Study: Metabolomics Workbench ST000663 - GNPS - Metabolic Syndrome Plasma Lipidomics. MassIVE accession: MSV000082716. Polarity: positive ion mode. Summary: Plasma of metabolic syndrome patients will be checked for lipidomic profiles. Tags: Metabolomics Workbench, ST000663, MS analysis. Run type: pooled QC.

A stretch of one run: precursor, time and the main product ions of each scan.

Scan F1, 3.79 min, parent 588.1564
Dominant [> 30 %] at m/z 135.062 326.967 415.037 477.053 493.083 553.118 588.154.
Intermediate [10–30 %] at m/z 344.977 388.982 465.052 481.079 571.125.
Minor [≤ 10 %] at m/z 73.049 197.081 341.028 399.002 403.026 403.043.

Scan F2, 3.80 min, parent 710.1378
Dominant [> 30 %] at m/z 537.019 599.037 615.061 675.105 710.132.
Intermediate [10–30 %] at m/z 135.063 555.031.
Minor [≤ 10 %] at m/z 75.029 197.077 215.092 462.998 525.012 535.970 598.962 598.991 599.077 693.093 693.130.

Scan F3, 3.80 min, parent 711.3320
Dominant [> 30 %] at m/z 538.017 600.032 616.066 676.102.
Intermediate [10–30 %] at m/z 135.063 197.078 537.015 598.980 599.035 711.336.
Minor [≤ 10 %] at m/z 136.063 198.085 526.014 556.033 600.074 604.079 694.101 694.124.

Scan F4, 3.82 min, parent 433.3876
Dominant [> 30 %] at m/z 416.212 416.259.
Intermediate [10–30 %] at m/z 303.014 323.230 328.972 377.083 391.996 398.262 417.030.
Minor [≤ 10 %] at m/z 107.085 177.117.

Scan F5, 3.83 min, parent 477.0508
Dominant [> 30 %] at m/z 135.062 477.050.
Intermediate [10–30 %] at m/z 326.963 372.929 459.299.
Minor [≤ 10 %] at m/z 73.052 234.891 284.938 388.984 389.697 399.006.

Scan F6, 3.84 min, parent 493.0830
Dominant [> 30 %] at m/z 102.127 477.049.
Intermediate [10–30 %] at m/z 103.136 135.061 251.046 326.968 363.169 415.024 475.300 493.079.
Minor [≤ 10 %] at m/z 149.026 310.894 388.975.

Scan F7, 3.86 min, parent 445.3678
Dominant [> 30 %] at m/z 403.355 445.362.
Intermediate [10–30 %] at m/z 137.059 235.151 237.165 296.993 341.016 427.353 428.374.
Minor [≤ 10 %] at m/z 207.134 209.121 281.044 305.024 315.011 324.978 341.006 359.009 428.136.

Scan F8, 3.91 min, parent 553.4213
Dominant [> 30 %] at m/z 59.065 135.061 387.220 475.006 517.455.
Intermediate [10–30 %] at m/z 489.476.

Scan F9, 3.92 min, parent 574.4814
Dominant [> 30 %] at m/z 521.419 557.449 574.485.
Intermediate [10–30 %] at m/z 162.135 279.231 473.391 539.429.
Minor [≤ 10 %] at m/z 119.087 161.135 277.213 307.122 359.293 413.339 557.484.

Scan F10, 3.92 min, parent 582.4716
Dominant [> 30 %] at m/z 547.475 582.464.
Intermediate [10–30 %] at m/z 88.113 355.064 475.099 475.126.
Minor [≤ 10 %] at m/z 119.088.

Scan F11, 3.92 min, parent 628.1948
Dominant [> 30 %] at m/z 223.064 355.070 371.101 445.121 628.195.
Intermediate [10–30 %] at m/z 266.999 281.052 297.083 341.018 429.089.
Minor [≤ 10 %] at m/z 207.032 225.042 241.075 285.010 299.062 359.028 593.157 611.169.

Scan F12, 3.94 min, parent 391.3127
Dominant [> 30 %] at m/z 149.023.
Intermediate [10–30 %] at m/z 167.034.
Minor [≤ 10 %] at m/z 71.087 113.133 279.159.

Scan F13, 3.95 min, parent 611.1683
Dominant [> 30 %] at m/z 355.072 371.101.
Intermediate [10–30 %] at m/z 223.065 266.996 281.049 285.004 341.018 429.084 445.114 593.157.
Minor [≤ 10 %] at m/z 147.062 221.086 268.974 324.983 339.038 356.064 359.027 401.989.

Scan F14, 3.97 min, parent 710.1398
Dominant [> 30 %] at m/z 537.017 599.035 615.064 650.113 710.135.
Intermediate [10–30 %] at m/z 135.062 197.077 675.100.
Minor [≤ 10 %] at m/z 100.113 215.089 463.002 525.015 555.028 587.029 603.055 649.109 693.102 693.119.

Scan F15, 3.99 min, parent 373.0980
Dominant [> 30 %] at m/z 268.998 357.069 373.101.
Intermediate [10–30 %] at m/z 73.051 222.923 267.018 355.071.
Minor [≤ 10 %] at m/z 74.049 268.008 287.010 356.119 357.091.

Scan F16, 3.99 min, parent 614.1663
Dominant [> 30 %] at m/z 355.071 474.999 563.084 579.108.
Intermediate [10–30 %] at m/z 326.962 341.008 341.024 356.066 358.066 373.102 415.027 431.072 448.118 505.095 563.054 597.133.
Minor [≤ 10 %] at m/z 73.050 281.057.

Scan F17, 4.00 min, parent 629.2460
Dominant [> 30 %] at m/z 223.064 355.071 356.072 371.101 372.102 446.121.
Intermediate [10–30 %] at m/z 224.064 267.000 268.000 281.052 282.052 341.019 342.019 429.089 430.089 445.120 594.158 612.167.

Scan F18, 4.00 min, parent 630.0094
Dominant [> 30 %] at m/z 223.063 355.069 356.071 357.068 371.102 372.103 373.101 447.119.
Intermediate [10–30 %] at m/z 224.064 225.058 266.999 268.994 281.051 283.049 431.088 445.120 446.122 595.156.

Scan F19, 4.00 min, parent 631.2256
Dominant [> 30 %] at m/z 355.069 356.071 357.068 358.069 371.100 372.102 373.100 374.100 448.117.
Intermediate [10–30 %] at m/z 223.064 224.063 225.061 268.996 283.048 344.017 432.089 447.118 596.154.

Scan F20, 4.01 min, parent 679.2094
Dominant [> 30 %] at m/z 679.201.
Intermediate [10–30 %] at m/z 69.046 283.054.
Minor [≤ 10 %] at m/z 300.064 355.057 357.068.

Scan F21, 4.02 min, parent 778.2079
Dominant [> 30 %] at m/z 355.069 371.100.
Intermediate [10–30 %] at m/z 223.064 281.055 429.085.
Minor [≤ 10 %] at m/z 266.994 285.018 341.014 356.074 373.069 373.079 389.119 445.116 445.130 447.118 605.048 653.121 743.185.

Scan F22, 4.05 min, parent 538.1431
Dominant [> 30 %] at m/z 223.063 281.051 299.062 521.118.
Intermediate [10–30 %] at m/z 207.032 225.042 297.082 538.144.
Minor [≤ 10 %] at m/z 209.010 265.022 415.036 503.106.

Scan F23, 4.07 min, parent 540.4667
Dominant [> 30 %] at m/z 207.031 223.063 224.064 225.061 281.051 282.051 283.049 299.069 301.060 523.118.
Intermediate [10–30 %] at m/z 209.029 227.041 297.083 300.062 505.104.
Minor [≤ 10 %] at m/z 102.128 208.032 298.083.

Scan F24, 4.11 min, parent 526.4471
Dominant [> 30 %] at m/z 88.113 326.967 403.035 415.038 431.068 491.102.
Intermediate [10–30 %] at m/z 133.086 135.062 136.063 327.202 341.016 419.061 509.116 509.412.
Minor [≤ 10 %] at m/z 325.001 343.003 402.983 417.041.

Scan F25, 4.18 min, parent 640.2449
Dominant [> 30 %] at m/z 161.098 355.069 429.091 445.122 640.246.
Intermediate [10–30 %] at m/z 281.051 341.021 589.147 605.184.
Minor [≤ 10 %] at m/z 266.991 267.005 297.077 324.983 373.070 431.077 463.144 587.199 605.159.

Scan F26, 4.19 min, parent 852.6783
Dominant [> 30 %] at m/z 444.384 462.393.
Intermediate [10–30 %] at m/z 852.680.
Minor [≤ 10 %] at m/z 281.050 297.078 299.062 355.067 371.099 371.114 414.269 415.355 417.369 427.354 445.363 461.354 521.142 790.428.

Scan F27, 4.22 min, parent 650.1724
Dominant [> 30 %] at m/z 135.062 197.078 326.968 388.979 477.051 539.017 539.068 555.097 650.168.
Intermediate [10–30 %] at m/z 403.034 465.048 615.079 615.141 633.140.
Minor [≤ 10 %] at m/z 387.000 555.060 615.126 633.103.

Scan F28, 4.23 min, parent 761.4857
Dominant [> 30 %] at m/z 219.174 761.480.
Intermediate [10–30 %] at m/z 744.458.
Minor [≤ 10 %] at m/z 179.105 688.386.

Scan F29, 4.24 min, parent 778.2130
Dominant [> 30 %] at m/z 355.067 371.101 429.089 778.214.
Intermediate [10–30 %] at m/z 223.062 225.043 281.050 341.015 445.121 447.098 743.156.
Minor [≤ 10 %] at m/z 267.001 299.066 371.315 460.954 605.047 718.162 761.166.

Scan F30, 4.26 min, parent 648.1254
Dominant [> 30 %] at m/z 184.072 474.999 537.019 553.047 613.086.
Intermediate [10–30 %] at m/z 135.063 462.991 648.121.
Minor [≤ 10 %] at m/z 86.098 125.000 400.980 458.957 463.020 525.027 541.044 629.493 631.095 631.125.

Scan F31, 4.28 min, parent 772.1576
Dominant [> 30 %] at m/z 197.076 598.982 599.033 661.048 677.076 737.118 772.147.
Intermediate [10–30 %] at m/z 135.063 429.085 522.943 525.010 587.042 661.003 677.028 737.047 737.076 737.218 755.121.

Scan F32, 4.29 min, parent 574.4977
Dominant [> 30 %] at m/z 419.424 437.434 465.430 557.467 574.495.
Intermediate [10–30 %] at m/z 161.135 227.197 369.350.
Minor [≤ 10 %] at m/z 119.086 149.130 181.162 185.158 205.199 233.229 265.246 367.356 539.444 557.520.

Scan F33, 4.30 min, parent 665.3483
Dominant [> 30 %] at m/z 133.066 237.159 570.078 665.344.
Intermediate [10–30 %] at m/z 119.085 235.148 279.121 411.180 429.197 432.086 492.042 531.271 630.120.
Minor [≤ 10 %] at m/z 59.051 124.997 131.087 402.992.

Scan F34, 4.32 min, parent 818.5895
Dominant [> 30 %] at m/z 818.583.
Intermediate [10–30 %] at m/z 184.073 800.573.
Minor [≤ 10 %] at m/z 445.105 718.483 758.374 759.435 815.944.

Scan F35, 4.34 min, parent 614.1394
Dominant [> 30 %] at m/z 341.015 400.986 415.035 475.003 579.110 614.137.
Intermediate [10–30 %] at m/z 223.065 281.052 297.083 357.047 431.076 489.061 505.089 563.060 563.078 597.109 597.129.
Minor [≤ 10 %] at m/z 355.070.

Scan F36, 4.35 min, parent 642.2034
Dominant [> 30 %] at m/z 295.067 355.070 369.087 371.098 375.083 385.107 431.092 449.003 531.066 547.094 607.124 625.405 642.203.
Intermediate [10–30 %] at m/z 177.128 373.046 448.981 547.083 565.056.

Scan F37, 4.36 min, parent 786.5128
Dominant [> 30 %] at m/z 613.019 786.521.
Intermediate [10–30 %] at m/z 184.073 307.164 381.135 429.095 522.978 613.044 673.064 726.382 751.204 751.231 768.557 769.111.
Minor [≤ 10 %] at m/z 305.153 415.040 661.091 755.434.

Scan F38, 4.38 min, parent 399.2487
Dominant [> 30 %] at m/z 199.064 256.970 299.159 338.965.
Intermediate [10–30 %] at m/z 88.114 256.956 269.927 312.954 338.977 372.925.
Minor [≤ 10 %] at m/z 98.972 173.037 274.976.

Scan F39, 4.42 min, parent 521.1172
Dominant [> 30 %] at m/z 207.032 223.064 225.042 281.050.
Intermediate [10–30 %] at m/z 299.058 299.075 503.101 521.118.
Minor [≤ 10 %] at m/z 209.011 209.028 297.080 398.879.

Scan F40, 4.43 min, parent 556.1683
Dominant [> 30 %] at m/z 223.062 281.055 297.081 355.072 371.106 556.160.
Intermediate [10–30 %] at m/z 73.047 207.032 225.063 265.015 357.076 373.108 539.181.
Minor [≤ 10 %] at m/z 225.034 225.044 285.009 359.019 371.082.

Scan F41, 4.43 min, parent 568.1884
Dominant [> 30 %] at m/z 237.081 281.055 355.066 371.099 519.152.
Intermediate [10–30 %] at m/z 73.044 223.054 297.077 299.057 464.085 491.071 519.135 551.164.
Minor [≤ 10 %] at m/z 266.987 267.000 268.983 326.964 429.087.

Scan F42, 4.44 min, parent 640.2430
Dominant [> 30 %] at m/z 431.080 445.117 605.193 640.234.
Intermediate [10–30 %] at m/z 161.095 299.065 341.013 343.010 355.073 373.078 429.086 430.085 623.205.
Minor [≤ 10 %] at m/z 219.174 342.015 361.023 430.107 431.098.

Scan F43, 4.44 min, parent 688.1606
Dominant [> 30 %] at m/z 355.069 415.034 489.055 653.122 671.130 688.166.
Intermediate [10–30 %] at m/z 223.062 281.048 326.967 357.051 371.103 400.986 460.953 474.998 475.018 549.026 563.074 637.105.

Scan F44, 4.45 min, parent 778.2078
Dominant [> 30 %] at m/z 355.070 371.102 778.209.
Intermediate [10–30 %] at m/z 281.052 429.087 445.119.
Minor [≤ 10 %] at m/z 149.043 223.063 266.999 297.082 299.059 341.016 373.087 391.095 415.035 521.121 683.101 743.158.

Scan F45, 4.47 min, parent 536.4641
Dominant [> 30 %] at m/z 536.465.
Intermediate [10–30 %] at m/z 281.055 385.287.
Minor [≤ 10 %] at m/z 85.029 147.061 149.045 476.084 519.366 519.415.

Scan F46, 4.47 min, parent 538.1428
Dominant [> 30 %] at m/z 207.031 223.063 281.051 299.061 521.120.
Intermediate [10–30 %] at m/z 225.043 297.082 538.147.
Minor [≤ 10 %] at m/z 209.012 265.020 341.019 503.109.

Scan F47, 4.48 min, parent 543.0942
Dominant [> 30 %] at m/z 543.096.
Intermediate [10–30 %] at m/z 225.058 394.985.
Minor [≤ 10 %] at m/z 210.029 211.036 224.068 226.066 284.051 299.080 301.053 301.069 489.465 508.108 525.120.

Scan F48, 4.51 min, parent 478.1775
Dominant [> 30 %] at m/z 281.051 297.082 355.070 371.101.
Intermediate [10–30 %] at m/z 88.112 207.031 221.084 223.063 225.042 266.998 299.062 478.178.
Minor [≤ 10 %] at m/z 73.047 239.096 248.989 265.023 285.009 353.952.

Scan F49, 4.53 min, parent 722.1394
Dominant [> 30 %] at m/z 460.951 549.021 611.040 627.072 722.140.
Intermediate [10–30 %] at m/z 522.962 537.010 687.110.
Minor [≤ 10 %] at m/z 135.061 147.066 149.045 465.043 522.988 567.030 599.024 615.052 681.218 705.104.

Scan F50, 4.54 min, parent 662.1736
Dominant [> 30 %] at m/z 400.984 489.055.
Intermediate [10–30 %] at m/z 418.996 477.053 551.062 555.100 662.175.
Minor [≤ 10 %] at m/z 135.063 326.963 327.033 343.065 384.954 388.992 462.944 463.000 539.075 551.030 567.100.

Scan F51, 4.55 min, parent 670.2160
Dominant [> 30 %] at m/z 207.103 670.222.
Intermediate [10–30 %] at m/z 161.098 189.091 192.077 205.085 653.320.
Minor [≤ 10 %] at m/z 59.052 147.080 174.063 357.058 429.085.

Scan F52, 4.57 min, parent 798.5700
Dominant [> 30 %] at m/z 391.284 780.554 798.564.
Intermediate [10–30 %] at m/z 149.023 184.073.
Minor [≤ 10 %] at m/z 113.132 167.034 261.148 279.160 408.316.

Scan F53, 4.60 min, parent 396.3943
Dominant [> 30 %] at m/z 149.024 379.213.
Intermediate [10–30 %] at m/z 59.063 71.087 101.059 249.072 261.154 379.358.
Minor [≤ 10 %] at m/z 55.055 57.074 73.067 113.132 119.072 154.034 275.944 294.074 361.211 378.333.

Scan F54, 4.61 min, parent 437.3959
Dominant [> 30 %] at m/z 256.965 274.974 420.318.
Intermediate [10–30 %] at m/z 88.113 149.022 317.003 377.122 377.284 392.283 395.305 407.300 420.181 437.393.
Minor [≤ 10 %] at m/z 71.084 135.117 150.026 375.210.

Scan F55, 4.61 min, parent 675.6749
Dominant [> 30 %] at m/z 184.073 338.339.
Intermediate [10–30 %] at m/z 185.078 186.078 615.422 675.682.
Minor [≤ 10 %] at m/z 321.312 342.022 555.244 572.094 640.456 658.251.

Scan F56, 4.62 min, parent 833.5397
Dominant [> 30 %] at m/z 219.174 524.275 833.542.
Intermediate [10–30 %] at m/z 217.158 468.212.
Minor [≤ 10 %] at m/z 163.111 306.109 346.175 519.202 575.262 592.264 630.314 631.323 648.325 686.380 687.384 742.442 798.502.

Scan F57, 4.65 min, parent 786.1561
Dominant [> 30 %] at m/z 613.035 786.156.
Intermediate [10–30 %] at m/z 462.943 691.073.
Minor [≤ 10 %] at m/z 135.063 136.065 460.952 522.974 523.967 524.949 524.969 525.010 601.035 612.037 612.049 674.006 675.050 679.079.

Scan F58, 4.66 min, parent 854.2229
Dominant [> 30 %] at m/z 355.071 371.101 373.093 445.119 854.223.
Intermediate [10–30 %] at m/z 184.072 281.051 341.014 356.072 357.065 372.098 429.085 431.087 446.119 447.116 448.101.
Minor [≤ 10 %] at m/z 343.003 819.204.

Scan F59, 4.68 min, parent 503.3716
Dominant [> 30 %] at m/z 163.153 281.046 326.956 503.368.
Intermediate [10–30 %] at m/z 183.136 265.016 281.060 289.304 299.063 323.221 401.329 415.036 425.340 443.373.
Minor [≤ 10 %] at m/z 111.121 149.044 307.305 337.008.

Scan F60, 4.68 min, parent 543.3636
Dominant [> 30 %] at m/z 526.112 543.366.
Intermediate [10–30 %] at m/z 284.049 508.346.
Minor [≤ 10 %] at m/z 209.029 224.062 225.063 227.061 282.051 283.049 286.047 302.070 470.361 483.290 496.304 508.090 508.107 526.086.

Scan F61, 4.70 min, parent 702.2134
Dominant [> 30 %] at m/z 341.018 355.070 371.102 429.083 445.120 702.217.
Intermediate [10–30 %] at m/z 223.061 266.997 281.050 297.082 644.290 667.166.
Minor [≤ 10 %] at m/z 285.014 315.093 357.068 359.036 503.132 667.145.

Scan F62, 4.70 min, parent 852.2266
Dominant [> 30 %] at m/z 355.072 371.101 429.092 445.118.
Intermediate [10–30 %] at m/z 223.065 281.050 341.015 447.106 817.199.
Minor [≤ 10 %] at m/z 250.973 267.000 268.967 297.085 299.062 371.127 521.118 595.127 852.216.

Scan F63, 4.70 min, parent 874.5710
Dominant [> 30 %] at m/z 761.126 874.573.
Intermediate [10–30 %] at m/z 184.076 429.096 460.948 522.968 599.021 611.050 685.070 761.089.
Minor [≤ 10 %] at m/z 59.062 135.060 223.066 534.959 551.049 611.011 623.041 816.596.

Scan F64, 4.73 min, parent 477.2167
Dominant [> 30 %] at m/z 271.205 335.180 361.098 417.158.
Intermediate [10–30 %] at m/z 215.142 223.049 243.167 279.114 305.032.
Minor [≤ 10 %] at m/z 143.082 147.018 159.084 197.136 213.167 241.059 297.135 305.064 435.172.

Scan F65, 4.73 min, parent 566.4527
Dominant [> 30 %] at m/z 510.187 566.450.
Intermediate [10–30 %] at m/z 454.124.
Minor [≤ 10 %] at m/z 104.107 184.072 223.053 224.054 241.058 279.114 280.119 299.065 335.178 336.179 453.123 471.087 503.092 503.128 509.186.

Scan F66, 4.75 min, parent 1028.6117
Dominant [> 30 %] at m/z 621.309 638.337.
Intermediate [10–30 %] at m/z 1028.613.
Minor [≤ 10 %] at m/z 391.282 509.179 565.247.

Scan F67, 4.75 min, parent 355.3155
Dominant [> 30 %] at m/z 73.048 250.962 266.999 285.009 337.309.
Intermediate [10–30 %] at m/z 267.016 268.981 338.349.
Minor [≤ 10 %] at m/z 284.994.

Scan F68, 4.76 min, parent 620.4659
Dominant [> 30 %] at m/z 279.118 453.116 509.189 565.242 620.472.
Intermediate [10–30 %] at m/z 525.216.
Minor [≤ 10 %] at m/z 335.178.

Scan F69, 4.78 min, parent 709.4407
Dominant [> 30 %] at m/z 88.113.
Intermediate [10–30 %] at m/z 89.116.
Minor [≤ 10 %] at m/z 346.018 357.071 358.065 359.068 360.065 373.098 374.097 375.099 376.095 432.083 433.091 434.080 450.115 621.306 674.171 707.133.

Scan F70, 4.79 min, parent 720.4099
Dominant [> 30 %] at m/z 720.411.
Intermediate [10–30 %] at m/z 184.072.
Minor [≤ 10 %] at m/z 83.088 100.113 125.000 185.077 343.098 621.300 621.328 660.260 678.252 678.293.

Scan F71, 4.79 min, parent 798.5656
Dominant [> 30 %] at m/z 780.550 798.558.
Intermediate [10–30 %] at m/z 184.073.
Minor [≤ 10 %] at m/z 657.510 673.225.

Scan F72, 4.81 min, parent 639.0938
Dominant [> 30 %] at m/z 509.185 621.309 622.313.
Intermediate [10–30 %] at m/z 453.122 510.189 565.247 566.251.
Minor [≤ 10 %] at m/z 215.142 223.052 271.205 272.209 279.115 280.118 335.177 336.181 397.060 454.126.

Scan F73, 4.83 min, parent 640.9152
Dominant [> 30 %] at m/z 623.316.
Intermediate [10–30 %] at m/z 510.188 511.191 567.253.
Minor [≤ 10 %] at m/z 223.051 224.055 280.117 336.180 454.125 455.129 566.249 622.313.

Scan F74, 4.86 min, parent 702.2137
Dominant [> 30 %] at m/z 223.065 281.052 341.019 355.071 371.102 429.089 445.120 702.211.
Intermediate [10–30 %] at m/z 267.000 297.083 359.029 667.176.
Minor [≤ 10 %] at m/z 207.033 285.011 299.063 315.094 519.139 685.185.
